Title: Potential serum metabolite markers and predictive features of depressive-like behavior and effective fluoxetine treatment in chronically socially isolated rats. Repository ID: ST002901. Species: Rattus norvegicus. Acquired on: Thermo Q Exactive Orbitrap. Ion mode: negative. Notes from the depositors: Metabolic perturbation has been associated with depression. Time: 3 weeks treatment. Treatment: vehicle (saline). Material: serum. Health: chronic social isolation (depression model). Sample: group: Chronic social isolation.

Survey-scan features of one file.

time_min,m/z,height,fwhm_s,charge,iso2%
11.66,442.8939,7.9e4,29,-,-
11.66,88.0971,7.5e4,23,-,-
11.66,180.9096,6.0e4,26,-,-
11.66,113.0115,5.9e4,19,-,-
11.66,89.0159,5.2e4,55,-,-
11.66,604.8704,4.2e4,29,-,-
11.71,847.9019,4.6e5,10,-,-
11.71,152.0606,3.7e5,10,-,-
11.71,316.9631,1.7e5,26,-,-
11.71,113.0011,1.6e5,26,-,-
11.71,130.0885,1.3e5,23,-,-
11.71,180.9633,1.1e5,20,-,-
11.71,158.0832,6.7e4,128,-,-
11.77,117.0570,1.5e5,305,-,-
11.77,455.1018,1.4e5,13,-,-
11.77,238.9318,1.2e5,26,-,-
11.77,171.0284,7.9e4,26,-,-
11.77,578.8692,6.6e4,26,-,-
11.82,102.9579,2.8e5,36,-,-
11.82,394.8905,1.1e5,33,-,-
11.87,73.0296,4.0e4,122,-,-
11.93,125.0191,2.8e5,10,-,-
11.93,93.0086,3.4e4,29,-,-
11.98,89.0220,2.5e5,26,-,-
11.98,325.1249,2.3e5,13,-,-
11.98,189.0888,2.2e5,13,-,-
11.98,214.0471,1.9e5,10,-,-
11.98,325.0625,1.2e5,13,-,-
11.98,89.0028,8.1e4,69,-,-
11.98,326.9032,5.0e4,23,-,-
11.98,176.0572,4.0e4,16,-,-
12.04,387.1144,2.6e5,16,-,-
12.04,101.0730,2.0e5,13,-,-
12.04,125.0367,1.6e5,13,-,-
12.04,109.0419,1.5e5,13,-,-
12.04,144.0465,5.2e4,968,-,-
12.04,263.0382,4.8e4,29,-,-
12.09,61.9882,1.6e5,20,-,-
12.09,89.0339,3.2e4,73,-,-
12.14,101.0254,4.4e5,85,-,-
12.14,272.0863,2.6e5,13,-,-
12.14,267.0209,1.5e5,10,-,-
12.14,307.9976,1.2e5,13,-,-
12.14,243.0600,1.0e5,10,-,-
12.14,299.0971,7.8e4,13,-,-
12.14,72.9932,4.9e4,50,-,-
12.20,284.0986,4.5e5,13,-,-
12.20,240.0105,3.5e5,13,-,-
12.20,86.0001,2.4e5,26,-,-
12.20,176.0306,1.7e5,13,-,-
12.20,105.0335,1.6e5,10,-,-
12.20,201.0887,1.4e5,13,-,-
12.20,66.0097,9.2e4,116,-,-
12.20,161.9949,9.2e4,13,-,-
12.20,203.9605,8.8e4,13,-,-
12.20,77.0287,8.7e4,13,-,-
12.20,147.0310,8.3e4,16,-,-
12.20,95.0259,7.8e4,13,-,-
12.20,96.0100,6.5e4,122,-,-
12.20,216.0242,5.8e4,13,-,-
12.20,166.0447,4.9e4,16,-,-
12.20,353.0693,4.8e4,10,-,-
12.20,111.0214,4.5e4,20,-,-
12.20,89.0154,4.0e4,49,-,-
12.20,89.0343,3.8e4,23,-,-
12.20,205.0361,3.3e4,53,-,-
12.20,191.0568,2.5e4,23,-,-
12.20,175.0256,2.4e4,16,-,-
12.20,135.0771,2.0e4,69,-,-
12.20,217.0833,2.0e4,23,-,-
12.20,139.0048,1.8e4,16,-,-
12.20,378.2414,1.8e4,69,-,-
12.20,253.0567,1.7e4,23,-,-
12.20,165.0316,1.5e4,63,-,-
12.20,303.2328,1.4e4,182,-,-
12.20,457.2362,1.3e4,53,-,-
12.25,189.0136,3.4e5,16,-,-
12.25,145.0993,2.8e5,10,-,-
12.25,199.9699,2.6e5,13,-,-
12.25,133.0155,1.3e5,16,-,-
12.25,262.0543,6.0e4,13,-,-
12.25,104.0443,5.4e4,17,-,-
12.25,322.0754,5.3e4,13,-,-
12.25,176.0209,5.2e4,27,-,-
12.25,159.9712,4.4e4,16,-,-
12.25,135.9721,3.8e4,106,-,-
12.25,171.0784,3.6e4,13,-,-
12.25,250.0934,2.8e4,23,-,-
12.25,112.0530,2.6e4,202,-,-
12.25,118.0173,1.5e4,33,-,-
12.31,247.0936,1.0e5,10,-,-
12.31,115.0050,4.4e4,23,-,-
12.31,269.0760,2.5e4,16,-,-
12.36,200.0183,1.9e5,13,-,-
12.36,88.0411,1.4e5,17,-,-
12.36,222.0000,1.4e5,13,-,-
12.36,387.1146,8.2e4,17,-,-
12.36,219.0990,5.2e4,13,-,-
12.36,172.9586,4.7e4,33,-,-
12.36,289.9873,4.1e4,13,-,-
12.36,227.0106,2.5e4,13,-,-
12.42,154.9973,9.7e3,86,-,-
12.48,201.0388,3.3e5,23,1,-
12.48,89.0222,2.8e5,27,-,-
12.48,129.9770,1.1e5,27,-,-
12.48,308.0986,4.7e4,40,-,-
12.48,89.0366,3.5e4,23,-,-
12.48,360.9739,2.3e4,17,-,-
12.48,428.9613,2.0e4,13,-,-
12.48,452.9225,1.8e4,17,-,-
12.48,148.9811,1.4e4,17,-,-
12.48,277.0539,1.1e4,17,-,-
12.48,240.9467,9.5e3,17,-,-
12.48,496.9489,9.4e3,13,-,-
12.48,122.0341,7.6e3,33,-,-
12.53,132.8690,3.1e5,17,-,-
12.53,162.0783,1.3e5,10,-,-
12.53,128.9609,1.1e5,116,-,-
12.53,307.1146,7.5e4,33,1,-
12.53,144.0677,3.5e4,922,-,-
12.53,292.9866,3.4e4,17,-,-
12.53,230.0649,2.3e4,17,-,-
12.53,221.0308,1.7e4,47,-,-
12.53,224.0499,9.2e3,20,-,-
12.53,94.9815,8.7e3,17,-,-
12.59,174.0028,3.7e5,23,1,-
12.59,132.8691,3.3e5,20,-,-
12.59,61.9882,3.1e5,30,-,-
12.59,134.8662,2.1e5,20,-,-
12.59,269.0877,2.0e5,27,1,-
12.59,155.8753,1.3e5,27,-,-
12.59,227.1042,1.2e5,30,1,-
12.59,146.9842,4.1e4,20,-,-
12.59,247.0436,3.7e4,56,-,-
12.59,300.1929,3.2e4,37,-,-
12.59,214.0493,3.1e4,13,-,-
12.59,251.0773,3.1e4,123,-,-
12.59,218.9637,2.8e4,43,-,-
12.59,154.9485,2.3e4,106,-,-
12.59,92.9286,1.5e4,33,-,-
12.59,250.0181,1.3e4,76,-,-
12.59,204.0486,1.1e4,17,-,-
12.59,77.0155,1.1e4,27,-,-
12.59,199.0230,9.2e3,17,-,-
12.64,149.9955,4.9e5,238,1,-
12.64,185.0575,2.7e5,10,-,-
12.64,225.0499,1.6e5,13,-,-
12.64,141.0681,5.3e4,13,-,-
12.64,400.1117,4.9e4,20,-,-
12.64,281.1077,3.3e4,20,-,-
12.64,267.0721,1.6e4,66,-,-
12.64,115.9221,1.3e4,83,-,-
12.64,89.0098,9.6e3,24,-,-
12.70,75.0090,4.7e5,33,-,-
12.70,129.0570,3.2e5,33,-,-
12.70,310.0633,9.7e4,17,-,-
12.70,243.9681,2.8e4,53,-,-
12.70,507.1404,2.7e4,13,-,-
12.70,540.3305,2.7e4,113,-,-
12.70,148.9922,2.5e4,40,-,-
12.70,378.0509,2.5e4,17,-,-
12.70,88.0046,2.4e4,109,-,-
12.70,117.9300,1.6e4,40,-,-
12.70,123.0101,1.5e4,46,-,-
12.70,148.9198,1.4e4,235,-,-
12.70,568.3616,1.2e4,46,-,-
12.70,186.0465,1.1e4,26,-,-
12.70,152.0364,1.1e4,66,-,-
12.70,157.0879,9.5e3,218,-,-
12.70,83.0144,9.4e3,83,-,-
12.70,163.0411,8.8e3,80,-,-
12.75,175.0732,3.1e5,13,-,-
12.75,175.0868,2.4e5,13,-,-
12.75,237.0843,2.3e5,13,-,-
12.75,133.0154,2.1e5,13,-,-
12.75,231.9319,2.0e5,17,-,-
12.75,132.0809,1.9e5,13,-,-
12.75,149.0465,1.5e5,20,-,-
12.75,157.0628,1.4e5,13,-,-
12.75,286.0601,1.4e5,30,1,-
12.75,210.0657,1.2e5,13,-,-
12.75,320.0184,1.1e5,13,-,-
12.75,117.0206,1.0e5,113,-,-
12.75,220.0944,9.9e4,13,-,-
12.75,221.0127,8.5e4,20,-,-
12.75,264.1201,8.3e4,13,-,-
12.75,114.0573,7.2e4,13,-,-
12.75,259.0657,6.5e4,17,-,-
12.75,286.1020,5.2e4,17,-,-
12.75,232.0473,4.8e4,13,-,-
12.75,361.0224,3.7e4,10,-,-
12.75,187.0427,3.5e4,132,-,-
12.75,187.9428,3.3e4,13,-,-
12.75,144.0313,2.5e4,40,-,-
12.75,197.0559,2.2e4,23,-,-
12.75,232.9320,2.1e4,73,-,-
12.75,166.0155,2.0e4,63,-,-
12.75,171.9479,2.0e4,100,-,-
12.75,229.9527,2.0e4,17,-,-
12.75,590.1938,2.0e4,17,-,-
